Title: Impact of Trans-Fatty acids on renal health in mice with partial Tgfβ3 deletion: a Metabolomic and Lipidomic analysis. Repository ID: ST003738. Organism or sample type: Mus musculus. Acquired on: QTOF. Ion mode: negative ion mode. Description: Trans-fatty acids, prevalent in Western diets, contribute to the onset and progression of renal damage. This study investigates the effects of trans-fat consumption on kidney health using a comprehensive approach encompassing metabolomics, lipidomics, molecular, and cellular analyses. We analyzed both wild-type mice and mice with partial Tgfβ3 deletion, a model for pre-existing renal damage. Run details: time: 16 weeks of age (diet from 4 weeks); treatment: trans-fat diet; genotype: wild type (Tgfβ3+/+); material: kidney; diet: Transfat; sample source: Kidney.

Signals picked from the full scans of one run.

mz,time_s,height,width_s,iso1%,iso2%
104.958,1708,1.0e3,31,-,-
188.948,1710,1.2e3,17,-,-
233.944,1711,9.1e2,10,-,-
249.978,1712,3.6e3,784,-,-
94.920,1712,1.5e3,38,-,-
114.949,1712,1.1e3,38,-,-
330.897,1712,1.1e3,41,-,-
272.960,1712,9.2e2,89,-,-
227.967,1712,8.9e2,38,-,-
202.939,1713,1.3e3,19,-,-
374.956,1713,9.8e2,65,-,-
139.891,1714,1.1e3,11,-,-
499.969,1714,1.0e3,11,-,-
324.885,1715,9.8e2,6,-,-
180.915,1716,1.3e3,11,-,-
530.866,1716,1.0e3,229,-,-
1138.920,1716,9.6e2,140,-,-
789.945,1716,9.0e2,120,-,-
266.151,1717,1.1e3,155,-,-
213.916,1717,1.0e3,30,-,-
1024.941,1718,1.2e3,107,-,-
134.987,1718,9.4e2,18,-,-
368.976,1719,8.9e2,6,-,-
236.929,1719,8.9e2,21,-,-
322.889,1720,1.1e3,5,-,-
228.965,1720,9.4e2,31,-,-
856.951,1720,9.1e2,255,-,-
526.976,1720,8.7e2,12,-,-
222.950,1721,9.4e2,42,-,-
412.977,1721,9.1e2,11,-,-
296.990,1722,1.2e3,66,-,-
739.949,1722,8.7e2,8,-,-
385.980,1723,1.2e3,81,-,-
262.912,1723,1.0e3,13,-,-
499.968,1723,9.2e2,13,-,-
172.868,1725,1.0e3,12,-,-
322.893,1725,9.5e2,8,-,-
638.954,1726,2.9e3,546,-,-
152.900,1726,8.9e2,43,-,-
177.957,1727,1.8e3,672,-,-
324.885,1727,1.1e3,29,-,-
592.836,1727,1.1e3,243,-,-
165.041,1727,9.1e2,36,-,-
424.983,1729,1.1e3,84,-,-
147.940,1729,1.0e3,123,-,-
204.983,1730,2.8e3,523,-,-
322.888,1730,1.2e3,11,-,-
178.977,1730,1.2e3,19,-,-
356.924,1730,8.8e2,23,-,-
202.942,1731,1.6e3,17,-,-
119.946,1731,9.2e2,19,-,-
105.014,1731,9.2e2,14,-,-
180.914,1732,1.5e3,18,-,-
180.900,1733,1.8e3,18,-,-
202.941,1734,1.5e3,143,-,-
646.971,1735,9.6e2,131,-,-
146.961,1736,2.1e3,7,-,-
330.898,1736,9.2e2,21,-,-
460.985,1736,9.2e2,118,-,-
262.913,1736,8.7e2,5,-,-
388.874,1737,1.3e3,550,-,-
224.996,1737,9.0e2,12,-,-
134.962,1737,8.8e2,6,-,-
180.908,1738,1.8e3,20,-,-
610.973,1738,1.0e3,39,-,-
704.975,1738,9.4e2,217,-,-
225.898,1739,8.9e2,28,-,-
488.967,1740,1.2e3,401,-,-
303.913,1740,9.3e2,31,-,-
370.002,1741,9.8e2,129,-,-
152.902,1741,9.6e2,15,-,-
256.894,1742,1.1e3,65,-,-
269.131,1742,9.9e2,30,-,-
186.980,1742,9.8e2,16,-,-
103.950,1742,9.3e2,11,-,-
238.935,1742,8.7e2,22,-,-
328.903,1743,1.2e3,218,-,-
624.963,1743,1.2e3,42,-,-
322.891,1743,1.1e3,22,-,-
739.950,1743,9.0e2,9,-,-
152.979,1743,8.8e2,25,-,-
1046.943,1744,8.9e2,28,-,-
488.829,1746,1.1e3,49,-,-
374.986,1746,1.1e3,52,-,-
522.971,1747,9.7e2,10,-,-
57.951,1748,1.6e3,90,-,-
134.960,1748,1.2e3,33,-,-
217.952,1748,9.3e2,40,-,-
224.998,1748,9.1e2,10,-,-
204.945,1749,1.7e3,8,-,-
228.964,1749,8.7e2,42,-,-
120.991,1750,1.1e3,14,-,-
411.881,1750,8.9e2,65,-,-
95.953,1750,8.8e2,12,-,-
160.989,1751,2.8e3,92,-,-
385.981,1751,9.6e2,23,-,-
524.849,1752,1.0e3,197,-,-
270.979,1752,9.9e2,77,-,-
473.285,1752,9.9e2,53,-,-
297.901,1753,1.0e3,138,-,-
1051.941,1753,9.7e2,11,-,-
139.891,1753,9.6e2,37,-,-
231.931,1754,1.5e3,164,-,-
262.860,1754,1.4e3,340,-,-
236.929,1754,9.6e2,19,-,-
213.915,1754,8.7e2,16,-,-
134.988,1755,1.0e3,47,-,-
147.963,1756,1.3e3,37,-,-
522.971,1756,9.9e2,13,-,-
308.909,1756,9.0e2,11,-,-
182.898,1756,8.9e2,29,-,-
178.992,1757,1.1e3,50,-,-
203.941,1758,9.2e2,25,-,-
170.871,1758,8.7e2,5,-,-
178.977,1759,1.0e3,13,-,-
146.960,1760,2.2e3,32,-,-
942.945,1760,8.8e2,18,-,-
778.955,1761,9.5e2,112,-,-
820.953,1761,8.9e2,9,-,-
180.904,1762,1.7e3,8,-,-
187.942,1762,1.2e3,157,-,-
324.884,1762,1.0e3,17,-,-
160.976,1763,2.4e3,41,-,-
137.900,1764,1.0e3,32,-,-
610.974,1764,1.0e3,16,-,-
728.810,1764,9.3e2,28,-,-
338.874,1766,2.2e3,448,-,-
94.981,1766,9.3e2,15,-,-
152.979,1767,1.0e3,49,-,-
104.956,1768,1.0e3,10,-,-
157.931,1768,8.9e2,15,-,-
160.984,1769,2.3e3,8,-,-
265.970,1769,9.0e2,9,-,-
365.889,1770,1.3e3,120,-,-
424.911,1771,9.6e2,26,-,-
174.997,1772,1.3e3,162,-,-
290.934,1772,9.9e2,9,-,-
105.014,1773,1.1e3,14,-,-
203.941,1773,9.4e2,36,-,-
160.989,1774,2.8e3,37,-,-
180.915,1774,1.3e3,14,-,-
330.897,1775,1.1e3,39,-,-
219.966,1775,1.0e3,40,-,-
375.844,1776,9.2e2,41,-,-
103.950,1777,8.7e2,7,-,-
291.884,1779,9.8e2,41,-,-
202.943,1780,1.2e3,10,-,-
324.886,1781,9.1e2,22,-,-
137.899,1782,1.0e3,12,-,-
143.937,1782,9.6e2,39,-,-
114.949,1782,9.3e2,45,-,-
180.900,1783,2.1e3,66,-,-
412.977,1784,1.1e3,8,-,-
207.919,1784,9.6e2,9,-,-
188.947,1785,1.2e3,78,-,-
1140.933,1785,8.9e2,176,-,-
104.956,1785,8.7e2,8,-,-
139.006,1786,1.0e3,30,-,-
340.984,1786,1.0e3,70,-,-
224.996,1786,9.6e2,16,-,-
213.916,1788,9.6e2,23,-,-
640.967,1788,9.1e2,93,-,-
355.029,1789,1.5e3,159,-,-
324.992,1789,8.9e2,10,-,-
219.950,1790,9.3e2,21,-,-
165.979,1791,9.3e2,16,-,-
211.918,1792,1.9e3,144,-,-
806.974,1792,1.2e3,224,-,-
172.868,1792,8.9e2,70,-,-
95.953,1793,9.2e2,9,-,-
131.969,1793,8.8e2,28,-,-
588.958,1794,2.4e3,468,-,-
146.960,1794,1.8e3,13,-,-
202.943,1794,1.2e3,12,-,-
217.952,1794,9.6e2,98,-,-
368.977,1794,9.4e2,9,-,-
137.900,1794,9.3e2,21,-,-
120.991,1794,9.0e2,24,-,-
104.961,1795,1.0e3,61,-,-
179.904,1795,8.8e2,42,-,-
1024.930,1795,8.7e2,9,-,-
104.996,1796,1.2e3,81,-,-
322.891,1796,1.0e3,25,-,-
178.993,1796,9.8e2,49,-,-
576.973,1796,9.1e2,94,-,-
352.855,1797,2.8e3,720,-,-
308.907,1797,9.3e2,6,-,-
233.941,1797,8.8e2,12,-,-
160.977,1798,2.3e3,34,-,-
94.919,1798,1.4e3,192,-,-
118.980,1798,1.3e3,138,-,-
404.978,1798,1.0e3,158,-,-
123.005,1799,2.0e3,25,-,-
218.869,1799,1.5e3,127,-,-
610.971,1799,9.1e2,29,-,-
522.974,1799,8.7e2,9,-,-
135.912,1800,1.5e3,6,-,-
272.959,1800,1.0e3,50,-,-
606.038,1800,1.0e3,194,-,-
163.926,1800,9.5e2,156,-,-
